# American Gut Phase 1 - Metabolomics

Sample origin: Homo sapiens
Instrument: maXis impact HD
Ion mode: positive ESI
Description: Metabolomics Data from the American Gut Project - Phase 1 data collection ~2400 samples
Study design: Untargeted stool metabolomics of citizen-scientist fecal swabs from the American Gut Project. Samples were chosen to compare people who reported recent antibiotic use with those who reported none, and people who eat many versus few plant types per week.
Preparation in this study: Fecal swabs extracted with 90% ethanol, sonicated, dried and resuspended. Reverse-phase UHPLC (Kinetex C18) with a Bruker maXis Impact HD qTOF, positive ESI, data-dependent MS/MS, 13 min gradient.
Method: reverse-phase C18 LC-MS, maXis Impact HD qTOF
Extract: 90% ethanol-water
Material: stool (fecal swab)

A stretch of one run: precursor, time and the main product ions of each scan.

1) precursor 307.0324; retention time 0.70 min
strong (>30%): 279.0385
medium (5-30%): 115.0054 133.0164 137.1355 151.0287 191.0612 209.0684 217.0384 235.0468 253.0639 261.0301 262.0150 305.1034 305.1707

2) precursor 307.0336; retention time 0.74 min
strong (>30%): 279.0393
medium (5-30%): 115.0124 133.0190 143.9831 151.0285 189.0370 191.0576 209.0676 235.0491 253.0631 261.0230 278.9995 307.0346
weak (<5%): 134.0212

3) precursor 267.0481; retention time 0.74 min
strong (>30%): 81.0516 113.9616 125.0184 126.9535 133.0222 150.0785 169.0993 198.1046 204.0065 209.0368 211.0498 223.0265 233.0563 238.9193

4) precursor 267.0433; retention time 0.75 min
strong (>30%): 209.0419 267.0441
medium (5-30%): 103.0367 158.1086 164.9867 171.1198 175.9849 184.0300 200.9472 213.0816 217.1139 225.8881 247.0440

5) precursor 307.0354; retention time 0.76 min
strong (>30%): 279.0370
medium (5-30%): 133.0166 151.0287 173.0469 191.0577 209.0690 261.0256 280.0386 281.0397
weak (<5%): 115.0028 156.0912 235.0476 305.1437 307.0322

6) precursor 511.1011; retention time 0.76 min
strong (>30%): 245.0650
medium (5-30%): 76.9026 143.1162 246.0700 289.0239 290.1703 301.0266 314.8785 331.9260 400.0734 400.2121 421.9612 432.1049 452.4053

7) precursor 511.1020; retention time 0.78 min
strong (>30%): 245.0637
medium (5-30%): 171.1147 173.1255 191.2179 209.0656 243.2696 246.0658 247.0728 289.0287 357.1068 382.0259 447.7944 449.1104 511.1079

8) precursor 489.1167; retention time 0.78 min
strong (>30%): 267.0450
medium (5-30%): 135.1158 147.0814 193.8759 203.0991 209.0410 267.1036 268.0471 270.0422 270.1238 289.0626 327.0018 339.0127 391.0287

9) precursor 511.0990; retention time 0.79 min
strong (>30%): 245.0624
medium (5-30%): 75.0536 225.9832 246.0682 279.0360 287.1083 289.0330 302.0039 364.0065 364.8770 380.9617 398.0330 464.9966 511.0986

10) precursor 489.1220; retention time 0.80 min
strong (>30%): 267.0436
medium (5-30%): 131.0832 192.0348 195.1019 209.0673 230.0797 245.0819 266.9854 271.0867 315.1699 374.2084 378.1739 384.0675 427.2137

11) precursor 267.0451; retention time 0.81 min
strong (>30%): 267.0464
medium (5-30%): 90.0535 126.0368 129.0971 134.0258 181.0600 191.0330 209.0394 210.0520 221.9037 225.0035 226.9468 244.1256 249.0649

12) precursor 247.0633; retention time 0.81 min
strong (>30%): 245.0620
medium (5-30%): 87.0550 116.0714 198.0688
weak (<5%): 152.0641 160.9893 163.0155 166.0869 167.0905 185.0481 191.0518 193.1293 202.1205 207.0478
